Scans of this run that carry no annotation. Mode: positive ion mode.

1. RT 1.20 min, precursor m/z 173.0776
(81.070, 10.8); (84.957, 16.0); (91.901, 10.5); (122.018, 9.4); (125.959, 21.9); (125.985, 10.1); (130.965, 18.5); (131.927, 10.8); (132.002, 11.8); (138.946, 9.4); (148.974, 9.8); (150.014, 70.0); (167.984, 13.9); (173.077, 100.0)

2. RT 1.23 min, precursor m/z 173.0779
(84.957, 5.1); (88.955, 3.8); (107.950, 7.1); (109.097, 6.7); (113.939, 9.1); (122.021, 9.5); (128.945, 10.4); (130.967, 6.4); (131.073, 7.3); (132.961, 8.4); (148.977, 12.2); (149.941, 16.8); (150.013, 21.9); (173.079, 100.0)

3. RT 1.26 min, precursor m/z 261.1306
(100.968, 7.0); (161.892, 7.2); (174.002, 4.6); (179.179, 9.3); (197.921, 7.7); (203.099, 9.8); (231.824, 9.0); (233.968, 9.3); (234.961, 9.5); (238.061, 5.9); (238.937, 10.8); (259.118, 9.5); (261.128, 100.0)

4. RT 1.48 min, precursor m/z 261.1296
(191.965, 6.7); (193.918, 5.7); (196.924, 4.9); (199.976, 7.8); (219.216, 3.9); (228.920, 6.5); (236.951, 6.3); (237.942, 5.1); (240.879, 4.5); (259.091, 6.1); (261.133, 100.0)

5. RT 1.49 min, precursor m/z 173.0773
(99.006, 7.1); (104.009, 8.3); (130.964, 8.1); (131.929, 15.8); (148.978, 20.5); (149.937, 6.5); (149.960, 13.0); (150.012, 59.4); (150.937, 7.9); (156.949, 9.9); (158.073, 6.5); (165.958, 7.5); (167.948, 12.0); (173.077, 100.0)

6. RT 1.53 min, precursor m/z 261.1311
(97.030, 9.4); (132.959, 11.0); (172.943, 9.4); (173.974, 7.1); (208.927, 9.1); (235.084, 7.9); (236.094, 8.8); (237.909, 15.0); (240.170, 12.7); (244.930, 5.9); (259.111, 9.1); (261.133, 100.0)

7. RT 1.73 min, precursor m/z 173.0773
(84.957, 18.4); (87.040, 12.0); (113.965, 10.4); (126.970, 10.7); (133.981, 16.4); (145.988, 11.0); (148.980, 12.0); (149.941, 11.4); (150.013, 21.4); (153.958, 11.7); (155.974, 16.7); (162.988, 10.7); (167.971, 11.7); (173.077, 100.0)

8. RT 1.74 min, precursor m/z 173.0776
(84.959, 7.6); (87.045, 6.1); (91.055, 6.9); (122.018, 6.4); (143.993, 5.2); (144.987, 8.4); (148.019, 5.9); (148.977, 16.3); (150.015, 7.9); (150.942, 5.9); (150.974, 6.9); (155.973, 5.2); (167.952, 15.7); (173.077, 100.0)

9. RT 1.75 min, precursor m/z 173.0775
(102.970, 9.3); (118.948, 6.6); (130.968, 6.4); (132.006, 7.6); (132.954, 9.3); (133.924, 7.0); (133.979, 8.7); (149.937, 13.4); (149.976, 7.0); (150.013, 47.8); (150.993, 8.7); (155.970, 8.3); (167.945, 13.0); (173.078, 100.0)

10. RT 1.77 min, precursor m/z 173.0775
(84.958, 22.1); (85.960, 9.9); (102.947, 9.3); (102.966, 8.3); (113.959, 9.9); (122.018, 8.3); (131.933, 9.1); (132.001, 14.1); (140.948, 7.7); (150.011, 32.0); (155.101, 8.5); (156.072, 8.5); (168.947, 11.2); (173.077, 100.0)

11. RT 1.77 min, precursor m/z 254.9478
(131.068, 12.7); (151.058, 14.1); (167.919, 14.1); (168.930, 13.0); (169.931, 51.5); (186.934, 25.4); (187.931, 14.1); (203.939, 31.5); (210.925, 12.7); (213.924, 100.0); (218.941, 14.1); (231.027, 13.4); (232.024, 13.0); (236.940, 13.8)

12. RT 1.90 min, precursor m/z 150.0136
(84.954, 5.2); (96.087, 9.7); (109.099, 9.7); (118.983, 12.9); (122.019, 41.1); (128.137, 17.7); (146.032, 14.5); (150.013, 100.0)

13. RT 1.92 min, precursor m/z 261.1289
(87.042, 6.2); (99.115, 5.5); (155.141, 3.5); (225.930, 4.5); (227.116, 2.0); (235.101, 4.5); (237.057, 2.2); (241.914, 6.0); (242.148, 2.5); (244.934, 5.4); (259.090, 6.9); (259.116, 6.5); (261.126, 100.0)

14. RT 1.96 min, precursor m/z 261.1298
(143.102, 4.0); (145.054, 3.4); (193.042, 4.2); (214.926, 2.6); (215.021, 6.6); (219.909, 3.2); (231.247, 3.9); (232.935, 3.2); (236.946, 3.2); (237.949, 4.2); (254.951, 3.3); (258.883, 2.1); (259.112, 4.4); (261.128, 100.0)

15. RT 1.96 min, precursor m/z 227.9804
(83.084, 12.9); (85.063, 13.9); (114.970, 34.7); (118.941, 10.9); (136.950, 53.8); (146.962, 19.7); (153.941, 11.2); (163.957, 13.3); (169.079, 11.6); (181.949, 100.0); (185.938, 11.2); (186.955, 41.2); (201.020, 10.9); (204.965, 58.8)

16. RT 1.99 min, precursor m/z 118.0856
(77.930, 9.4); (104.030, 10.9); (112.958, 9.7); (118.084, 100.0)

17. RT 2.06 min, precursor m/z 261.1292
(101.994, 8.3); (143.986, 4.7); (148.981, 5.8); (161.088, 5.6); (203.206, 3.9); (204.892, 6.4); (229.007, 4.4); (229.953, 5.8); (236.948, 4.7); (254.957, 15.8); (255.938, 4.7); (261.133, 100.0)

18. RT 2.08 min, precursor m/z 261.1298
(83.052, 6.1); (107.086, 5.3); (128.126, 7.4); (182.985, 4.1); (186.181, 7.2); (214.935, 4.1); (219.101, 4.5); (227.878, 5.9); (232.992, 7.4); (234.950, 7.0); (238.937, 8.2); (243.201, 3.9); (259.112, 9.6); (261.128, 100.0)

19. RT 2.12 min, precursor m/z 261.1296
(111.107, 7.1); (122.970, 7.1); (144.948, 8.8); (148.979, 6.1); (150.983, 10.3); (172.943, 6.1); (184.882, 4.8); (189.987, 5.2); (200.863, 6.5); (209.061, 7.9); (237.026, 6.1); (252.955, 6.1); (259.122, 8.2); (261.129, 100.0)

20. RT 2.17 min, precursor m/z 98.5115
(87.003, 46.0); (90.995, 5.4); (96.008, 100.0)

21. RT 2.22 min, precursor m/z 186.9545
(81.994, 10.7); (97.966, 12.8); (105.934, 21.0); (113.963, 11.3); (114.971, 19.8); (115.977, 14.9); (118.942, 17.7); (119.951, 14.3); (128.952, 19.2); (136.949, 15.2); (154.965, 13.1); (160.958, 14.9); (177.977, 15.2); (181.951, 100.0)

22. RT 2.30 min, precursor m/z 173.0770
(84.962, 8.3); (85.964, 6.5); (91.904, 10.7); (104.005, 11.5); (122.019, 23.2); (131.999, 7.3); (141.074, 9.6); (143.999, 9.1); (148.980, 5.7); (149.936, 14.3); (150.016, 21.1); (167.929, 6.2); (167.949, 8.1); (173.075, 100.0)

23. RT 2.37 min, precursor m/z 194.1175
(86.059, 5.9); (133.083, 12.0); (135.042, 30.2); (136.950, 7.4); (153.986, 9.3); (154.060, 5.4); (164.017, 5.6); (165.983, 5.2); (167.023, 7.7); (169.944, 5.4); (171.957, 7.9); (175.093, 7.0); (180.006, 7.0); (194.115, 100.0)

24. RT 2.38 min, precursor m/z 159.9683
(103.976, 16.3); (105.933, 25.1); (114.970, 100.0); (115.981, 14.1); (117.952, 14.1); (120.957, 15.9); (128.949, 35.7); (135.944, 63.0); (141.103, 15.4); (146.964, 48.5); (147.963, 16.7); (153.954, 58.2); (154.957, 18.9); (159.972, 55.1)

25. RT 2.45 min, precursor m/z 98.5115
(77.999, 17.3); (87.003, 61.7); (96.009, 100.0)

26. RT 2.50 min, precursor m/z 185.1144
(74.951, 8.6); (97.990, 10.4); (114.956, 9.4); (119.949, 12.8); (129.975, 11.2); (135.943, 8.4); (154.960, 11.2); (158.997, 8.4); (159.963, 8.9); (161.087, 11.0); (163.101, 13.6); (179.975, 9.4); (181.955, 20.4); (185.116, 100.0)

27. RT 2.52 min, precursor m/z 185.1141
(98.970, 7.4); (114.966, 11.9); (117.977, 11.5); (119.958, 6.6); (131.972, 6.0); (133.970, 5.7); (135.948, 5.5); (146.959, 6.6); (161.970, 6.4); (162.970, 8.2); (163.936, 6.0); (178.983, 6.0); (181.983, 5.7); (185.113, 100.0)

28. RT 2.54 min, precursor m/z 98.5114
(77.998, 8.1); (86.005, 5.5); (87.004, 49.5); (95.011, 9.6); (96.009, 100.0); (96.107, 3.4)

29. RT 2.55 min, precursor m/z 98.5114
(87.004, 100.0); (96.010, 95.5); (96.113, 13.7)

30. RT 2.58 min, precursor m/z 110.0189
(86.006, 29.2); (87.003, 86.3); (90.897, 16.1); (96.009, 100.0); (99.944, 19.6); (105.011, 7.1)

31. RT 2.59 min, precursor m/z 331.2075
(126.972, 2.8); (152.057, 3.4); (157.082, 3.1); (177.160, 3.2); (190.077, 2.8); (197.916, 2.9); (199.029, 2.8); (207.122, 3.0); (233.030, 2.9); (258.061, 3.5); (264.912, 4.7); (266.957, 2.8); (329.189, 11.5); (331.207, 100.0)

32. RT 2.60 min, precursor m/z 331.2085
(84.091, 3.3); (100.022, 2.2); (116.952, 2.3); (165.022, 2.8); (183.173, 2.8); (200.009, 3.1); (219.970, 2.8); (221.069, 2.5); (227.204, 2.6); (282.947, 2.9); (308.898, 3.4); (313.152, 3.3); (329.185, 15.0); (331.208, 100.0)

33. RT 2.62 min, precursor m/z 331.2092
(107.036, 3.2); (118.906, 3.5); (136.060, 3.8); (169.040, 3.1); (227.201, 4.4); (234.909, 3.2); (251.842, 4.4); (289.046, 3.2); (292.966, 3.9); (320.379, 4.1); (329.017, 3.1); (329.153, 4.3); (329.195, 13.2); (331.208, 100.0)

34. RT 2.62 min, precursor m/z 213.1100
(84.958, 37.7); (95.087, 16.9); (125.035, 16.4); (125.983, 15.5); (131.930, 17.9); (148.111, 20.3); (149.939, 45.9); (167.967, 14.5); (170.994, 17.4); (172.955, 15.5); (177.134, 25.1); (179.970, 17.9); (195.125, 24.6); (213.112, 100.0)

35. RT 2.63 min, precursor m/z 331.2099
(202.926, 8.4); (204.902, 10.3); (207.116, 7.7); (215.996, 7.9); (221.072, 9.5); (227.203, 11.1); (236.987, 8.7); (256.907, 7.7); (258.156, 13.2); (267.125, 8.2); (294.893, 10.6); (328.862, 11.3); (329.199, 6.9); (331.208, 100.0)

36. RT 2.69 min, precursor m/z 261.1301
(88.950, 9.1); (110.105, 10.9); (118.921, 8.5); (119.004, 13.8); (128.142, 8.8); (146.058, 12.9); (161.125, 12.1); (172.093, 10.6); (201.000, 7.1); (239.070, 5.0); (244.172, 10.9); (254.098, 12.9); (259.114, 6.8); (261.129, 100.0)

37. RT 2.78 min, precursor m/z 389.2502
(95.084, 7.3); (147.118, 6.3); (167.037, 12.2); (194.910, 8.9); (240.928, 7.3); (257.126, 7.8); (258.890, 7.1); (311.900, 7.6); (342.858, 6.8); (357.222, 7.6); (371.158, 7.6); (387.230, 26.3); (387.340, 10.4); (389.249, 100.0)

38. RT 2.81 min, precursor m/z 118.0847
(94.943, 15.3); (113.027, 9.4); (118.085, 100.0)

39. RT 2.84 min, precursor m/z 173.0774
(84.957, 5.0); (90.904, 4.3); (95.085, 6.1); (102.948, 5.6); (125.958, 5.6); (126.922, 14.1); (131.932, 7.0); (132.002, 7.6); (148.980, 6.8); (149.938, 4.1); (150.012, 5.0); (153.959, 9.9); (155.966, 5.3); (173.077, 100.0)

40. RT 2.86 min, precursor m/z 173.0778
(84.957, 15.0); (89.941, 2.9); (117.074, 6.0); (129.985, 7.2); (132.924, 17.9); (148.973, 10.0); (149.943, 11.0); (150.008, 13.8); (169.004, 6.7); (173.078, 100.0)

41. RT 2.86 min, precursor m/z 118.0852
(94.943, 12.8); (118.086, 100.0)

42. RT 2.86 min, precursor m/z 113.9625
(90.000, 100.0); (90.948, 95.1); (100.939, 87.8); (108.929, 46.3); (109.104, 34.2); (109.962, 82.9); (113.962, 92.7)

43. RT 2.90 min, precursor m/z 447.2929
(137.008, 7.0); (145.101, 5.1); (178.024, 9.4); (293.902, 7.6); (324.819, 6.6); (332.012, 8.8); (332.953, 5.5); (347.107, 7.8); (347.974, 6.0); (402.188, 7.2); (417.812, 9.2); (445.212, 12.1); (445.276, 61.4); (447.297, 100.0)

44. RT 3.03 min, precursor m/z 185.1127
(104.954, 14.8); (116.970, 17.0); (117.974, 12.9); (126.071, 17.3); (138.018, 19.6); (139.991, 14.4); (144.962, 13.3); (155.975, 13.3); (161.102, 15.9); (163.115, 24.0); (179.965, 13.6); (179.982, 32.5); (181.020, 12.2); (185.114, 100.0)

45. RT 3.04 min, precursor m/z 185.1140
(84.958, 6.6); (116.973, 8.8); (119.950, 12.3); (123.117, 14.8); (126.027, 8.8); (132.960, 10.7); (159.967, 5.4); (161.969, 13.6); (180.132, 10.4); (185.111, 100.0)

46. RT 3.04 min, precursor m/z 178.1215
(85.941, 6.7); (92.057, 14.7); (118.062, 13.4); (131.960, 10.9); (147.963, 4.6); (148.087, 14.7); (153.955, 14.3); (178.118, 100.0)

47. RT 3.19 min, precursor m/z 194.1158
(107.048, 7.4); (123.958, 5.9); (135.043, 66.2); (136.048, 8.4); (144.030, 5.7); (146.985, 7.9); (151.942, 4.4); (154.943, 7.4); (171.955, 4.0); (194.118, 100.0)

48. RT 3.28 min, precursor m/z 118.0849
(76.931, 4.3); (89.059, 6.4); (94.941, 9.5); (118.085, 100.0)

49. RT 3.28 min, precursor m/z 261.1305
(137.962, 16.3); (145.082, 11.9); (200.196, 9.2); (200.950, 11.2); (210.916, 7.5); (213.981, 13.3); (259.112, 12.2); (261.127, 100.0)

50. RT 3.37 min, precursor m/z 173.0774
(98.990, 4.7); (108.913, 6.2); (109.069, 7.3); (125.968, 11.1); (148.083, 9.8); (148.978, 4.7); (149.918, 5.4); (151.017, 7.8); (152.951, 4.7); (153.929, 6.0); (154.968, 8.8); (167.950, 14.2); (173.078, 100.0)

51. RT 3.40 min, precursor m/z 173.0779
(109.069, 10.7); (130.934, 8.6); (130.969, 8.6); (131.929, 11.2); (149.933, 12.9); (150.014, 10.7); (151.013, 9.9); (169.946, 8.9); (171.072, 12.9); (173.077, 100.0)

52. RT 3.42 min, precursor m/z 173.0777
(87.044, 5.2); (122.014, 7.6); (132.003, 7.4); (133.927, 6.4); (148.981, 8.2); (150.013, 9.8); (162.014, 10.2); (167.952, 6.0); (173.077, 100.0)

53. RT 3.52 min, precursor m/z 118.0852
(76.933, 16.8); (103.954, 9.1); (118.085, 100.0)

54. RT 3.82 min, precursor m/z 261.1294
(76.970, 3.4); (86.058, 4.8); (155.969, 4.0); (210.919, 4.0); (219.123, 1.6); (220.051, 2.1); (231.888, 3.1); (236.877, 4.2); (259.112, 10.3); (261.129, 100.0)

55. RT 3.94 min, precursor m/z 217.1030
(129.024, 6.6); (153.931, 8.0); (169.950, 4.3); (192.972, 5.9); (205.978, 5.1); (210.897, 4.4); (210.919, 5.4); (213.931, 3.4); (217.101, 100.0)

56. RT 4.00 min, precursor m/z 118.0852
(76.931, 6.5); (106.015, 10.7); (118.086, 100.0)

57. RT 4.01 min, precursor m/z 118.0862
(76.934, 15.6); (94.943, 23.8); (96.995, 4.0); (118.084, 100.0)

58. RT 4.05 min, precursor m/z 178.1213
(91.057, 8.6); (95.085, 10.8); (114.973, 7.4); (159.076, 10.3); (161.085, 10.3); (174.965, 4.4); (178.121, 100.0)

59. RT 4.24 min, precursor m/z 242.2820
(93.069, 9.1); (121.096, 7.1); (136.953, 9.1); (169.069, 13.2); (199.863, 5.1); (210.914, 11.5); (226.175, 8.1); (238.930, 12.2); (239.087, 17.9); (242.281, 100.0)

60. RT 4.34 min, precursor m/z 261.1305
(85.098, 3.4); (178.991, 5.7); (218.873, 5.1); (236.875, 3.2); (237.880, 3.8); (253.172, 7.2); (259.086, 5.7); (259.107, 4.0); (261.130, 100.0)

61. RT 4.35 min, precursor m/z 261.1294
(132.078, 4.4); (197.022, 6.9); (198.183, 3.5); (215.967, 5.8); (228.896, 6.9); (233.068, 3.1); (238.875, 7.2); (243.212, 5.2); (247.165, 4.6); (259.118, 4.4); (261.130, 100.0)

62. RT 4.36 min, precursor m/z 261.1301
(133.077, 6.2); (210.885, 4.2); (229.907, 6.0); (259.109, 4.0); (259.241, 6.2); (261.129, 100.0)

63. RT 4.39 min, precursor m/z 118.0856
(76.932, 14.8); (94.944, 3.6); (118.084, 100.0)

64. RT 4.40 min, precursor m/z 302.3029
(98.035, 6.4); (102.092, 6.1); (106.085, 6.5); (111.112, 5.1); (184.885, 3.4); (185.126, 4.2); (187.099, 5.1); (221.188, 4.0); (224.129, 4.0); (232.901, 3.5); (242.287, 4.6); (268.295, 3.5); (285.295, 6.0); (302.304, 100.0)

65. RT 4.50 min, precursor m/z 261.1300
(81.067, 3.9); (123.119, 8.9); (162.125, 6.2); (200.857, 4.2); (221.905, 4.4); (223.168, 4.9); (244.170, 5.7); (251.913, 5.7); (259.065, 2.5); (259.116, 5.4); (261.129, 100.0)

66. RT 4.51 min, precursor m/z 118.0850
(94.944, 8.1); (104.038, 4.3); (118.086, 100.0)

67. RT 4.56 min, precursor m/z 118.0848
(89.945, 6.0); (94.942, 8.3); (118.086, 100.0)

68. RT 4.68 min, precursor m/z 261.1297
(112.948, 8.6); (131.075, 17.0); (210.894, 6.0); (250.226, 11.3); (259.130, 14.6); (261.128, 100.0)

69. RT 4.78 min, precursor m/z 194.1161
(89.040, 7.2); (101.094, 8.6); (107.048, 6.0); (133.077, 3.7); (135.045, 43.6); (138.958, 10.3); (175.094, 10.3); (194.117, 100.0)

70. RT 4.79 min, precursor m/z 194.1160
(89.062, 10.4); (133.083, 28.8); (135.044, 24.6); (153.005, 7.4); (169.954, 10.4); (177.115, 7.7); (194.114, 100.0)

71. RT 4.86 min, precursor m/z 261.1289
(238.034, 4.7); (238.878, 4.6); (256.885, 3.4); (259.110, 4.0); (259.154, 3.9); (261.129, 100.0)

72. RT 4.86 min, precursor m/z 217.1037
(172.908, 7.0); (180.961, 10.3); (199.098, 9.6); (217.104, 100.0)

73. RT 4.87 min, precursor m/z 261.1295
(113.959, 5.9); (121.921, 4.8); (184.876, 7.8); (230.869, 5.5); (241.270, 6.6); (259.121, 4.3); (261.131, 100.0)

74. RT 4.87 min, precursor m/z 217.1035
(87.041, 4.5); (126.097, 5.9); (159.112, 4.7); (200.072, 5.3); (210.920, 10.1); (217.102, 100.0)

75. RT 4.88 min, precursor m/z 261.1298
(155.138, 4.7); (191.182, 4.7); (231.893, 5.0); (245.168, 4.4); (261.129, 100.0)

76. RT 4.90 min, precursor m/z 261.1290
(130.085, 6.8); (203.876, 3.4); (235.866, 3.4); (236.885, 5.4); (256.882, 3.6); (259.281, 6.6); (261.130, 100.0)

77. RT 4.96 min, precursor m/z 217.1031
(134.058, 14.1); (135.087, 12.5); (146.952, 10.8); (155.073, 12.5); (210.920, 25.3); (217.104, 100.0)

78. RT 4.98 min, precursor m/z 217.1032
(142.120, 4.3); (162.093, 4.3); (192.909, 11.8); (217.102, 100.0)

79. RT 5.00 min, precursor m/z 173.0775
(109.108, 16.9); (173.080, 100.0)

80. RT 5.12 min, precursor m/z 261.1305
(187.922, 11.3); (200.203, 12.4); (233.035, 10.0); (245.933, 12.0); (251.906, 10.3); (257.907, 11.7); (259.103, 19.6); (261.127, 100.0)

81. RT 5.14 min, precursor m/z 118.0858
(76.931, 4.6); (118.085, 100.0)

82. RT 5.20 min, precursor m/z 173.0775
(108.959, 9.9); (140.951, 11.6); (142.083, 10.7); (150.009, 6.6); (155.115, 11.2); (173.079, 100.0)

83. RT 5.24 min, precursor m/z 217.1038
(149.103, 7.0); (217.104, 100.0)

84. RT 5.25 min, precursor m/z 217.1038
(107.084, 8.3); (172.116, 11.8); (192.964, 7.8); (217.102, 100.0)

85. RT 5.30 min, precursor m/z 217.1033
(86.060, 5.6); (95.053, 4.9); (119.085, 4.6); (195.028, 4.1); (217.104, 100.0)

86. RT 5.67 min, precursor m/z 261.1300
(85.061, 9.3); (135.060, 6.9); (199.167, 6.9); (243.177, 8.8); (251.912, 5.2); (261.127, 100.0)

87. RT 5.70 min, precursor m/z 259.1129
(252.946, 7.0); (257.253, 7.0); (259.116, 100.0)

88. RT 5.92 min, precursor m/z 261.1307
(133.101, 2.5); (219.157, 4.8); (259.115, 12.9); (261.131, 100.0)

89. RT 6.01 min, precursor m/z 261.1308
(116.974, 5.5); (235.902, 3.8); (236.885, 6.1); (237.075, 6.1); (237.951, 8.5); (238.886, 3.0); (244.167, 5.3); (259.127, 6.6); (261.130, 100.0)

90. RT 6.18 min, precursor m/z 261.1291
(130.058, 9.6); (253.945, 10.2); (254.885, 7.1); (261.130, 100.0)

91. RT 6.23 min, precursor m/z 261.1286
(140.031, 7.7); (150.103, 12.6); (171.011, 5.9); (261.129, 100.0)

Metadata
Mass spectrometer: maXis
This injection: run type: blank
Data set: AMG 500 09202016
Tags: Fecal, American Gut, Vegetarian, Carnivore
